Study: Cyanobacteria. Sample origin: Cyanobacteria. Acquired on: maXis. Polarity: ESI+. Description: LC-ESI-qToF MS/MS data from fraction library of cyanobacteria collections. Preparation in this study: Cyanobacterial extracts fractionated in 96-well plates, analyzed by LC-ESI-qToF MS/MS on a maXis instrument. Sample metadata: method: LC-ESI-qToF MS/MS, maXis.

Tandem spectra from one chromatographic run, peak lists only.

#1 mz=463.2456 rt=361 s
mz 221.1354 intens 21; mz 247.2024 intens 20; mz 383.1589 intens 36; mz 389.2093 intens 44; mz 440.1579 intens 25; mz 452.2819 intens 31; mz 452.7872 intens 41; mz 460.2715 intens 57; mz 460.7653 intens 31; mz 461.2851 intens 100

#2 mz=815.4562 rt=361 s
mz 109.0272 intens 64; mz 226.9546 intens 61; mz 244.1368 intens 100; mz 245.1080 intens 59; mz 311.2530 intens 61; mz 571.1292 intens 55; mz 611.1537 intens 65; mz 662.6946 intens 68; mz 717.4033 intens 61; mz 769.5982 intens 53

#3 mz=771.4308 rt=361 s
mz 218.0713 intens 58; mz 288.1600 intens 57; mz 385.1778 intens 57; mz 442.3090 intens 57; mz 554.1217 intens 58; mz 561.3172 intens 57; mz 635.1328 intens 64; mz 690.5227 intens 61; mz 767.5568 intens 59; mz 769.4602 intens 100

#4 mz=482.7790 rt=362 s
mz 133.0833 intens 63; mz 154.0584 intens 67; mz 295.0758 intens 86; mz 371.1572 intens 95; mz 379.1852 intens 72; mz 408.1754 intens 63; mz 436.5311 intens 65; mz 474.8027 intens 89; mz 481.2471 intens 85; mz 482.7781 intens 100

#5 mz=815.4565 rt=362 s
mz 135.0514 intens 100; mz 209.1253 intens 95; mz 508.8983 intens 77; mz 540.3286 intens 70; mz 654.4066 intens 75; mz 747.0102 intens 75; mz 779.4301 intens 75; mz 793.4275 intens 97; mz 798.4689 intens 77; mz 813.3841 intens 89

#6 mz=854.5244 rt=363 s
mz 196.1325 intens 80; mz 210.1251 intens 59; mz 226.9521 intens 81; mz 240.1485 intens 73; mz 315.1593 intens 68; mz 374.2916 intens 64; mz 628.1812 intens 61; mz 704.0925 intens 62; mz 790.9400 intens 65; mz 851.4888 intens 100

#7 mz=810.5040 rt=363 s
mz 159.1138 intens 68; mz 226.9503 intens 66; mz 261.1885 intens 64; mz 315.1134 intens 82; mz 385.1673 intens 100; mz 661.3999 intens 68; mz 676.0308 intens 70; mz 766.1855 intens 64; mz 776.1388 intens 74; mz 803.8710 intens 71

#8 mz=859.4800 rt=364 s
mz 119.0822 intens 69; mz 190.1339 intens 63; mz 273.2277 intens 63; mz 292.2355 intens 60; mz 371.1622 intens 100; mz 372.1720 intens 96; mz 441.1135 intens 72; mz 516.3331 intens 82; mz 856.6088 intens 66; mz 857.4816 intens 69

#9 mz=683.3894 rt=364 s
mz 221.1180 intens 74; mz 299.9920 intens 75; mz 326.2429 intens 68; mz 371.1679 intens 100; mz 376.1653 intens 74; mz 551.3434 intens 74; mz 596.7856 intens 77; mz 665.1160 intens 72; mz 680.4023 intens 91; mz 680.9141 intens 80

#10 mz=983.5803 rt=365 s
mz 281.1849 intens 100; mz 283.0951 intens 82; mz 326.2320 intens 89; mz 372.1697 intens 84; mz 412.1904 intens 86; mz 426.2971 intens 93; mz 626.1776 intens 81; mz 774.4985 intens 84; mz 910.8774 intens 96; mz 938.7649 intens 91

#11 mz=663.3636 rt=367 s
mz 133.0858 intens 9; mz 226.9503 intens 11; mz 231.1216 intens 11; mz 360.1851 intens 12; mz 362.2043 intens 100; mz 363.2056 intens 47; mz 364.2150 intens 11; mz 431.2156 intens 11; mz 472.3394 intens 10; mz 661.4536 intens 18

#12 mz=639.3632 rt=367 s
mz 91.0531 intens 5; mz 189.1282 intens 13; mz 190.1338 intens 8; mz 242.1759 intens 6; mz 274.2146 intens 6; mz 302.2118 intens 100; mz 303.2148 intens 23; mz 477.5221 intens 7; mz 507.5344 intens 6; mz 553.2985 intens 7

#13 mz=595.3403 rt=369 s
mz 133.1042 intens 85; mz 198.0912 intens 85; mz 206.1059 intens 80; mz 218.0746 intens 86; mz 250.0875 intens 86; mz 372.1772 intens 97; mz 391.2591 intens 95; mz 413.2297 intens 100; mz 469.2480 intens 78; mz 498.2431 intens 85

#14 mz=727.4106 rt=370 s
mz 135.0793 intens 48; mz 145.0524 intens 60; mz 288.9146 intens 55; mz 378.0671 intens 50; mz 385.1735 intens 100; mz 503.3697 intens 61; mz 556.0081 intens 49; mz 566.0816 intens 59; mz 725.3559 intens 52; mz 725.3981 intens 50

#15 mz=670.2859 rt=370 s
mz 229.1596 intens 42; mz 256.1000 intens 43; mz 366.1971 intens 43; mz 392.3152 intens 42; mz 411.1815 intens 48; mz 500.3202 intens 43; mz 634.1569 intens 60; mz 638.0820 intens 50; mz 667.4056 intens 100; mz 668.4027 intens 62

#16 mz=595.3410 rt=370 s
mz 243.1280 intens 62; mz 301.1344 intens 70; mz 332.1868 intens 100; mz 342.8885 intens 67; mz 457.1487 intens 63; mz 463.2323 intens 75; mz 540.2045 intens 70; mz 547.2023 intens 67; mz 555.2857 intens 70; mz 563.2111 intens 64

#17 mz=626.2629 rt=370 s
mz 131.0870 intens 84; mz 170.0735 intens 51; mz 261.0667 intens 48; mz 287.1482 intens 100; mz 307.2223 intens 46; mz 319.1897 intens 46; mz 413.2382 intens 43; mz 486.8705 intens 44; mz 510.1344 intens 45; mz 620.0334 intens 45

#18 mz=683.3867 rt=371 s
mz 198.1304 intens 81; mz 267.1694 intens 79; mz 274.1332 intens 100; mz 385.1811 intens 81; mz 427.2100 intens 100; mz 486.8568 intens 81; mz 500.8006 intens 81; mz 578.1766 intens 100; mz 645.2045 intens 81; mz 651.3661 intens 85

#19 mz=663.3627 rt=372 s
mz 134.0588 intens 52; mz 153.1436 intens 50; mz 295.1618 intens 54; mz 306.1125 intens 49; mz 345.2248 intens 51; mz 362.2017 intens 100; mz 449.2892 intens 52; mz 509.1500 intens 71; mz 549.0841 intens 52; mz 608.4323 intens 54

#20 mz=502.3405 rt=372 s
mz 359.2053 intens 62; mz 397.1708 intens 94; mz 415.1812 intens 56; mz 433.1923 intens 98; mz 434.2006 intens 53; mz 456.2067 intens 98; mz 485.3449 intens 95; mz 486.3450 intens 56; mz 500.3098 intens 100; mz 500.8129 intens 53

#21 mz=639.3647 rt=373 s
mz 216.0950 intens 45; mz 248.2179 intens 44; mz 288.0249 intens 44; mz 302.2082 intens 100; mz 303.2144 intens 86; mz 379.1891 intens 48; mz 460.2931 intens 45; mz 539.9764 intens 47; mz 553.2934 intens 64; mz 636.2718 intens 51

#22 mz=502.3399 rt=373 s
mz 359.2053 intens 57; mz 379.1613 intens 36; mz 397.1670 intens 61; mz 415.1800 intens 59; mz 420.1874 intens 63; mz 433.1878 intens 66; mz 456.2069 intens 100; mz 486.3536 intens 46; mz 500.3076 intens 50; mz 500.8081 intens 45

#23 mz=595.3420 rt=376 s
mz 172.0830 intens 71; mz 200.0978 intens 90; mz 214.1195 intens 69; mz 244.1095 intens 64; mz 259.1184 intens 100; mz 277.1334 intens 62; mz 379.9849 intens 65; mz 469.2330 intens 70; mz 521.1154 intens 84; mz 549.2151 intens 79

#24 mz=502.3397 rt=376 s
mz 359.2045 intens 67; mz 379.1618 intens 66; mz 397.1711 intens 32; mz 415.1818 intens 80; mz 433.1930 intens 44; mz 438.1951 intens 66; mz 451.2016 intens 32; mz 456.2094 intens 100; mz 485.3490 intens 87; mz 486.3492 intens 38

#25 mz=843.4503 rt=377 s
mz 252.0457 intens 45; mz 294.9430 intens 44; mz 385.1805 intens 100; mz 386.1778 intens 49; mz 542.8019 intens 53; mz 614.3519 intens 46; mz 671.0521 intens 44; mz 710.8418 intens 57; mz 760.3572 intens 44; mz 771.4888 intens 51

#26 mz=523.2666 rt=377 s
mz 118.0745 intens 39; mz 194.7720 intens 36; mz 351.2112 intens 35; mz 385.1783 intens 100; mz 435.2023 intens 37; mz 453.1590 intens 34; mz 454.1799 intens 38; mz 455.5539 intens 35; mz 475.2245 intens 40; mz 507.1536 intens 40

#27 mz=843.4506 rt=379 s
mz 237.1292 intens 98; mz 259.0793 intens 77; mz 287.1474 intens 76; mz 346.2418 intens 100; mz 385.1845 intens 87; mz 466.2127 intens 77; mz 497.7980 intens 76; mz 503.3504 intens 84; mz 783.9138 intens 77; mz 841.0397 intens 84

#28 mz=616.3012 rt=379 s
mz 334.2249 intens 55; mz 336.2344 intens 53; mz 374.2488 intens 50; mz 380.2266 intens 85; mz 385.1707 intens 55; mz 387.2786 intens 69; mz 398.2363 intens 100; mz 422.2715 intens 63; mz 424.2421 intens 52; mz 482.3375 intens 49

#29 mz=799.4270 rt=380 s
mz 233.1890 intens 74; mz 371.1899 intens 88; mz 385.1767 intens 100; mz 450.1022 intens 94; mz 490.3128 intens 80; mz 550.3142 intens 78; mz 616.7547 intens 78; mz 733.8654 intens 74; mz 755.3785 intens 84; mz 765.4401 intens 75

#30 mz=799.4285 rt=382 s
mz 97.0273 intens 64; mz 386.1889 intens 98; mz 603.7179 intens 58; mz 607.2144 intens 57; mz 681.3389 intens 59; mz 738.3641 intens 69; mz 767.1874 intens 57; mz 779.3568 intens 59; mz 795.5199 intens 100; mz 796.5200 intens 74
